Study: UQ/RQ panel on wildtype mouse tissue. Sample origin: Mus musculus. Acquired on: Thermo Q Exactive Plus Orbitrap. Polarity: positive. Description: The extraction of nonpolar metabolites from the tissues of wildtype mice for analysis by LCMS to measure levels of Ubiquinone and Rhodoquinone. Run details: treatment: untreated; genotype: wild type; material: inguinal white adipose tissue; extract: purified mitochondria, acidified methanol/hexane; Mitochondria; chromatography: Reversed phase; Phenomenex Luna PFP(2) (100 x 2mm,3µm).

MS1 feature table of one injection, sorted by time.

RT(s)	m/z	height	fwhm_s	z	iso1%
258	738.625	5.1e4	7	-	-
258	731.571	5.1e4	6	-	-
258	729.555	4.7e4	13	-	-
258	622.546	4.6e4	7	-	-
258	867.682	4.6e4	5	-	-
258	715.561	4.4e4	6	-	-
258	838.650	4.3e4	6	-	-
258	754.627	4.2e4	4	-	-
258	675.511	4.2e4	14	-	-
258	990.689	4.2e4	7	-	-
258	892.688	4.2e4	8	-	-
258	812.659	4.0e4	14	-	-
258	743.600	3.8e4	2	-	-
258	745.595	3.8e4	12	-	-
258	800.612	3.5e4	5	-	-
258	845.628	3.4e4	6	-	-
258	704.523	3.4e4	7	-	-
258	756.590	3.4e4	7	-	-
258	898.759	3.4e4	15	-	-
258	857.681	3.3e4	4	-	-
258	818.617	3.3e4	12	-	-
258	799.612	3.2e4	6	-	-
258	966.731	3.2e4	9	1	67
258	887.661	3.1e4	6	-	-
258	653.578	3.0e4	2	-	-
258	812.509	3.0e4	2	-	-
258	875.639	3.0e4	9	-	-
258	620.522	2.9e4	6	-	-
258	792.570	2.9e4	6	-	-
258	901.650	2.8e4	4	-	-
258	854.692	2.7e4	13	-	-
258	817.614	2.6e4	7	-	-
258	927.707	2.4e4	4	-	-
258	888.633	2.4e4	7	-	-
258	767.642	2.4e4	6	-	-
258	877.585	2.3e4	6	-	-
258	753.631	2.3e4	6	-	-
258	959.712	2.2e4	10	-	-
258	889.654	2.2e4	6	-	-
258	783.645	2.1e4	6	-	-
258	930.690	2.1e4	8	-	-
258	998.738	1.9e4	8	-	-
258	616.588	1.9e4	10	-	-
258	981.723	1.5e4	2	-	-
258	939.188	1.4e4	4	-	-
259	694.603	6.6e4	8	-	-
259	934.611	5.9e4	4	-	-
259	610.536	5.5e4	3	-	-
259	659.530	5.5e4	3	1	60
259	603.536	5.5e4	3	-	-
259	894.711	5.4e4	7	-	-
259	738.504	5.2e4	4	-	-
259	689.527	5.2e4	4	-	-
259	717.558	5.1e4	19	-	-
259	868.696	5.0e4	4	-	-
259	867.696	4.7e4	12	-	-
259	655.493	4.6e4	6	-	-
259	617.480	4.5e4	4	-	-
259	922.745	4.3e4	9	-	-
259	703.405	4.2e4	3	-	-
259	761.566	4.2e4	6	-	-
259	910.695	4.1e4	4	-	-
259	808.652	4.1e4	2	-	-
259	771.606	3.9e4	7	-	-
259	636.547	3.9e4	3	-	-
259	939.713	3.8e4	4	-	-
259	832.638	3.7e4	4	-	-
259	915.679	3.6e4	10	-	-
259	941.721	3.5e4	8	1	68
259	773.592	3.4e4	9	-	-
259	801.596	3.4e4	10	-	-
259	940.735	3.3e4	7	-	-
259	724.617	2.9e4	6	-	-
259	848.631	2.9e4	10	-	-
259	625.556	2.9e4	4	-	-
259	637.551	2.9e4	7	-	-
259	874.632	2.8e4	14	-	-
259	989.698	2.7e4	9	-	-
259	621.537	2.7e4	7	-	-
259	970.728	2.7e4	7	-	-
259	944.729	2.6e4	6	1	80
259	856.678	2.6e4	4	-	-
259	954.722	2.3e4	4	-	-
259	878.718	2.0e4	5	-	-
259	722.036	1.6e4	16	-	-
259	986.734	1.5e4	8	-	-
260	730.557	7.2e4	14	-	-
260	639.456	5.9e4	2	-	-
260	643.524	5.4e4	4	-	-
260	692.034	4.5e4	10	-	-
260	757.599	4.4e4	6	-	-
260	829.625	4.2e4	9	1	73
260	938.727	3.9e4	14	-	-
260	618.486	3.8e4	14	-	-
260	671.542	3.6e4	4	-	-
260	908.693	3.6e4	10	-	-
260	646.499	2.8e4	5	-	-
260	622.433	2.6e4	7	-	-
260	678.578	2.6e4	6	-	-
260	953.710	2.3e4	4	-	-
